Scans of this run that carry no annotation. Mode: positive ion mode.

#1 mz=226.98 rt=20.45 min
m/z,intensidad
82.94,2
85.82,2
95.71,4
99.90,7
116.12,5
116.87,3
153.16,3
158.88,13
166.97,5
169.10,4
169.81,4
183.12,3
190.83,2
197.75,4
199.06,21
202.89,3
203.76,3
208.40,10
209.03,100
212.98,7
217.06,6
227.33,11

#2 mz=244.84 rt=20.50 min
m/z,intensidad
70.01,12
107.96,4
120.03,100
130.98,10
132.08,5
147.02,4
175.09,5
181.06,12
182.97,9
185.11,5
188.75,3
199.19,11
200.14,5
203.01,4
214.00,8
216.27,16
216.97,57
225.90,16
227.13,31
233.47,5
240.45,24
245.19,19

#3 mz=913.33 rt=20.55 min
m/z,intensidad
534.29,14
563.20,19
606.78,21
637.37,19
644.16,100
653.30,29
733.11,20
756.63,37
768.43,22
772.10,28
788.90,34
796.27,23
801.25,48
826.36,16
827.84,16
842.24,32
855.65,40
858.22,32
884.53,78
894.15,42
895.72,40
899.00,32

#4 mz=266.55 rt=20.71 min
m/z,intensidad
106.90,4
119.90,33
160.19,5
181.16,8
196.85,3
206.79,4
208.89,11
209.52,7
210.90,31
221.96,8
223.19,87
230.70,5
232.93,3
238.39,6
242.58,9
243.73,12
248.96,100
250.12,5
251.99,22
255.70,4
256.92,4
266.42,41

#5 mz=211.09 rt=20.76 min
m/z,intensidad
68.84,3
69.98,27
85.91,24
126.91,3
138.11,5
154.23,2
154.98,12
157.16,3
165.12,3
166.08,3
167.10,5
175.08,4
182.19,3
183.04,100
193.05,29
194.02,18
211.10,4

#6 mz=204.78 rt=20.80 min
m/z,intensidad
93.83,5
104.58,7
117.02,14
120.06,37
131.78,12
133.99,11
149.07,20
159.82,14
160.97,6
162.02,39
164.70,14
171.08,8
174.07,15
175.97,12
176.85,100
185.98,23
187.04,17
188.57,14
190.05,6
194.50,15
202.71,15
204.97,40

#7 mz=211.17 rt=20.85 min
m/z,intensidad
70.02,28
85.07,7
86.05,22
124.42,3
138.26,12
146.99,3
151.16,4
155.00,8
165.94,11
167.12,8
175.22,4
182.02,4
183.04,100
183.84,4
192.80,9
194.06,26
195.46,6
204.77,3
210.99,3

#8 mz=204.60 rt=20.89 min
m/z,intensidad
69.00,9
93.87,6
103.05,10
109.87,13
119.72,13
120.85,5
124.95,8
134.01,4
145.23,21
147.17,11
150.63,19
158.09,8
158.95,5
159.84,19
161.09,14
162.63,36
176.98,100
185.96,22
187.21,10
188.17,9
189.20,27
194.73,13

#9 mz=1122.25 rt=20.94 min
m/z,intensidad
554.06,7
554.88,4
654.75,9
666.10,3
667.25,5
677.98,4
746.43,10
758.13,8
763.97,7
766.03,14
778.14,9
790.07,8
878.24,36
878.97,8
890.08,23
891.03,12
990.18,100
991.10,5
1007.94,7
1081.84,4
1101.93,5
1122.28,12

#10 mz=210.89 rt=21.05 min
m/z,intensidad
68.74,2
69.96,48
70.95,2
85.98,28
109.79,5
111.20,3
126.76,3
128.34,5
138.06,11
152.44,4
154.92,14
165.39,3
166.15,8
167.14,7
174.90,2
182.28,13
183.03,100
192.30,4
193.05,33
194.07,8

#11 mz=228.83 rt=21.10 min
m/z,intensidad
82.94,4
100.90,3
104.87,3
111.12,3
127.66,3
128.78,64
140.96,16
144.12,3
145.53,4
146.76,78
186.46,8
187.18,5
189.93,3
192.23,4
193.10,19
196.07,4
202.32,4
206.83,3
210.25,35
210.96,100
218.65,6
228.61,5

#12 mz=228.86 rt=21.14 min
m/z,intensidad
83.03,3
86.17,3
100.92,11
110.95,4
126.99,2
128.80,65
140.94,12
145.37,4
146.19,3
146.86,92
173.03,5
183.02,4
184.93,5
186.92,9
188.09,4
193.02,24
199.91,6
200.93,4
204.57,7
210.22,50
210.99,100
229.08,7

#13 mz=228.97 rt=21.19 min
m/z,intensidad
69.01,5
70.63,8
82.84,6
110.94,9
127.01,3
128.83,66
131.12,5
136.99,3
140.90,12
145.84,7
146.84,53
159.16,4
182.19,3
183.84,4
187.06,4
193.00,25
199.69,3
201.14,5
209.36,4
210.87,100
222.99,3
228.76,6

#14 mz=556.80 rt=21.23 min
m/z,intensidad
171.23,33
220.72,34
354.80,55
379.10,23
384.24,100
396.38,56
409.20,76
427.16,42
428.02,47
446.00,40
465.06,39
471.90,51
484.00,26
500.29,25
503.32,32
505.23,38
508.96,52
510.34,28
524.28,61
528.90,29
538.20,81
539.22,85

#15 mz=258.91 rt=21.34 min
m/z,intensidad
119.92,32
128.76,13
130.15,6
146.90,7
158.28,12
159.82,8
166.79,5
174.87,8
178.01,13
188.46,10
198.13,9
204.59,9
212.09,37
213.00,10
216.21,10
217.44,17
230.07,30
231.21,24
235.53,52
240.04,29
241.15,38
258.85,100

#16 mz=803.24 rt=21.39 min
m/z,intensidad
461.52,17
475.18,35
548.15,15
566.69,11
586.23,29
592.51,9
638.95,7
657.95,12
660.84,8
671.71,39
683.91,100
687.86,11
692.58,15
694.86,22
711.43,14
730.18,11
745.77,42
746.55,12
758.26,52
771.62,34
776.04,29
785.55,85

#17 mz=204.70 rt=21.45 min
m/z,intensidad
93.67,16
104.76,46
132.03,35
132.78,10
134.87,24
137.70,43
144.58,41
146.74,62
149.04,48
158.72,50
160.06,21
161.93,47
162.90,73
172.13,22
176.18,47
176.98,100
185.96,62
186.98,54
189.50,83
190.40,14
193.68,30
194.63,17

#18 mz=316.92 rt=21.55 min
m/z,intensidad
130.05,17
132.96,8
200.88,8
201.99,7
212.10,10
222.47,6
231.10,6
240.64,17
259.00,10
260.65,29
270.79,19
271.88,9
280.08,6
287.13,11
289.58,17
293.26,9
298.09,100
298.99,27
305.15,7
306.82,6
313.50,15
317.26,17

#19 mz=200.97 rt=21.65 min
m/z,intensidad
110.93,10
128.03,3
128.83,100
146.80,17
153.27,4
164.96,4
172.88,3
177.31,3
182.04,3
182.91,48
201.20,3

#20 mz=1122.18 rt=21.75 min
m/z,intensidad
440.84,4
442.47,3
520.96,4
553.74,3
666.20,11
678.22,8
758.30,8
765.97,8
767.06,7
778.03,10
778.94,5
787.06,2
789.96,9
868.33,3
878.03,35
890.09,36
891.01,4
942.14,6
989.87,100
991.07,22
992.62,5
1103.32,12

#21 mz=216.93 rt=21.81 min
m/z,intensidad
69.93,5
71.85,8
99.21,10
99.87,100
118.07,25
138.07,3
151.92,2
155.89,4
159.74,5
161.02,4
172.83,4
174.29,2
174.99,21
187.54,8
188.85,3
198.00,10
198.91,28
217.05,4

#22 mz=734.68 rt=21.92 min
m/z,intensidad
344.92,20
392.05,23
412.84,15
415.08,18
500.32,28
517.07,19
523.17,38
588.13,41
603.67,24
617.74,38
645.41,27
675.30,100
677.55,26
688.49,89
698.94,17
702.05,39
703.88,24
707.75,28
715.80,18
716.50,87
717.92,21
732.70,55

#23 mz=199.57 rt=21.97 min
m/z,intensidad
80.07,20
88.88,17
94.99,33
97.83,24
112.94,45
114.97,41
126.25,22
140.89,23
142.95,42
157.80,100
162.90,33
166.84,44
170.85,48
172.74,16
175.36,77
180.61,41
181.91,35
183.04,30
184.45,16
188.60,16
189.99,16
199.96,94

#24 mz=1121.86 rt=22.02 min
m/z,intensidad
323.10,8
572.18,4
626.13,5
654.93,3
655.74,6
666.15,6
740.11,2
757.59,10
766.03,14
766.93,3
777.98,17
779.04,4
833.21,3
858.18,3
877.76,31
878.39,18
886.38,3
890.10,26
970.23,3
989.96,100
1049.94,9

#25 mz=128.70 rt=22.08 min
m/z,intensidad
71.96,6
81.91,13
84.16,3
89.05,10
100.99,8
110.84,100
114.81,4
117.94,18

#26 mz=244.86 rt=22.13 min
m/z,intensidad
69.99,30
119.48,11
120.10,100
130.93,8
181.14,2
187.76,8
199.52,5
201.12,7
208.73,6
216.99,92
226.82,5

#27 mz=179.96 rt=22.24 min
m/z,intensidad
78.62,22
108.87,37
121.01,33
125.03,23
134.03,68
134.92,27
136.99,46
140.32,68
147.05,18
150.89,47
151.88,42
156.19,41
160.02,38
161.05,37
162.00,57
162.86,67
164.13,71
165.01,53
166.12,53
172.15,19
174.75,22
180.08,100

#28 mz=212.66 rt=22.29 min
m/z,intensidad
85.56,7
90.96,6
113.93,29
114.54,8
118.89,10
130.09,14
132.07,15
137.11,16
139.15,10
140.94,7
155.87,7
166.04,10
166.83,13
170.89,23
175.95,7
176.95,14
183.96,62
185.09,20
194.09,16
195.06,28
210.73,7
212.87,100

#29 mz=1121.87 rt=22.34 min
m/z,intensidad
635.07,28
666.82,3
678.34,9
687.10,4
736.17,6
746.33,7
765.20,5
766.44,12
777.79,25
779.18,3
789.97,10
877.98,28
889.83,60
890.45,11
934.90,13
970.45,16
990.14,100
1019.71,7
1078.18,9

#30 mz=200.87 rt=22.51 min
m/z,intensidad
82.76,3
100.96,3
110.94,14
113.78,2
127.56,4
128.76,100
131.12,2
146.66,20
173.04,3
174.28,2
176.43,5
177.63,2
182.20,9
182.95,30
200.91,11

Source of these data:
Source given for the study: lichen-associated bacterial communities
MS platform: Ion trap LC/MS Thermo
Preparation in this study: Bacterial extracts analysed by LC-MS on a Thermo ion trap instrument in positive ionisation mode.
Sample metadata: method: positive mode, ion trap LC-MS
Project: lichen-associated bacterial communities extracts positive mode
